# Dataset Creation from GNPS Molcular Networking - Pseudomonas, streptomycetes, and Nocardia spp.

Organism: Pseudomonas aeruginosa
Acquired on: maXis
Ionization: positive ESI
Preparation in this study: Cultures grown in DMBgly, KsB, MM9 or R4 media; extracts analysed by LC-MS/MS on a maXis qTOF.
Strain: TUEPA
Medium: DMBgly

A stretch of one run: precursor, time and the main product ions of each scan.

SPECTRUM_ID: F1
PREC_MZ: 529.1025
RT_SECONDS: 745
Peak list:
101.0293 : 14
128.0530 : 24
162.0249 : 17
163.0327 : 36
164.0362 : 4
172.0429 : 27
173.0506 : 78
174.0577 : 18
206.0296 : 5
324.0837 : 10
335.0761 : 100
336.0795 : 20
337.0725 : 9

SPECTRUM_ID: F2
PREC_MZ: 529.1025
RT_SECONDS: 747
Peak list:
101.0294 : 15
128.0530 : 24
162.0249 : 19
163.0326 : 39
164.0365 : 5
172.0428 : 28
173.0506 : 81
174.0573 : 16
206.0294 : 5
324.0840 : 12
335.0759 : 100
336.0789 : 19
337.0728 : 9

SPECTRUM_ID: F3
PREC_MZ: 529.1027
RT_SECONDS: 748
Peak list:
101.0295 : 13
128.0531 : 24
162.0249 : 19
163.0326 : 37
172.0430 : 27
173.0507 : 78
174.0573 : 15
206.0296 : 5
324.0837 : 10
335.0760 : 100
336.0793 : 21
337.0729 : 11

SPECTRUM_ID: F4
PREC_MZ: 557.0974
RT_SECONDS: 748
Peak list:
187.0867 : 36
188.0947 : 85
189.0989 : 12
204.0120 : 7
219.0581 : 5
221.0746 : 100
222.0221 : 14
222.0780 : 15
223.0706 : 5
223.0903 : 15
251.0310 : 12
253.0469 : 28
254.0502 : 5
255.0625 : 16
261.0696 : 7
287.0492 : 8
305.0591 : 24
308.0887 : 17

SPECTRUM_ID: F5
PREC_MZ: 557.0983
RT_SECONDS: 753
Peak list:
187.0869 : 44
188.0947 : 93
189.0982 : 9
204.0117 : 7
219.0594 : 8
221.0746 : 100
222.0223 : 13
222.0782 : 15
223.0712 : 5
223.0904 : 10
251.0310 : 13
253.0469 : 30
255.0624 : 14
261.0693 : 7
287.0486 : 13
305.0596 : 23
308.0889 : 18

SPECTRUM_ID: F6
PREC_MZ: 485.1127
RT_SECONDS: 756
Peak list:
128.0531 : 47
129.0608 : 100
130.0644 : 8
162.0410 : 4
163.0332 : 14
189.0493 : 11
280.0935 : 13
291.0860 : 59
292.0892 : 10
293.0814 : 7
348.0814 : 7
351.0808 : 6

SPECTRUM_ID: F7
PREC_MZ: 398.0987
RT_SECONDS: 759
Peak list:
162.0243 : 11
189.0486 : 7
219.0590 : 100
220.0651 : 25
262.0979 : 6
306.0697 : 18
308.0848 : 6

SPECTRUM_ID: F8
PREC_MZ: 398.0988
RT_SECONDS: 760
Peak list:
162.0249 : 18
189.0481 : 6
219.0591 : 100
220.0654 : 28
221.0559 : 6
221.0682 : 4
262.0980 : 8
306.0695 : 8
308.0857 : 7

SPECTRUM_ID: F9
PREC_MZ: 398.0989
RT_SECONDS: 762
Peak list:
162.0251 : 17
189.0484 : 8
219.0590 : 100
220.0656 : 27
221.0708 : 4
262.0983 : 9
308.0851 : 6

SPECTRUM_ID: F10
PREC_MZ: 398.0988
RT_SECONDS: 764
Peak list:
162.0250 : 20
189.0488 : 7
219.0591 : 100
220.0652 : 28
262.0975 : 9
308.0862 : 7
352.1116 : 5

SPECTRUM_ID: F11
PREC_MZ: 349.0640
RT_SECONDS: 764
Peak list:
146.0269 : 8
186.0554 : 9
230.0284 : 13
245.1063 : 18
246.1158 : 12
262.1332 : 11
271.0872 : 13
276.0672 : 8
287.1050 : 7
288.1121 : 15
289.1209 : 10
302.1306 : 10
303.1359 : 8
304.1444 : 29
330.1244 : 44
331.1242 : 10
333.1247 : 10
349.0644 : 100

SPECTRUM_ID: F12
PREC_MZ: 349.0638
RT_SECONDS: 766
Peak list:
100.0211 : 9
120.0435 : 14
218.0746 : 15
230.0266 : 31
245.1085 : 28
246.1119 : 11
250.0540 : 13
260.1193 : 14
262.1328 : 17
288.1131 : 14
288.1928 : 9
289.1216 : 13
302.1304 : 9
304.1446 : 40
305.1456 : 14
330.1238 : 48
331.1281 : 11
349.0645 : 100
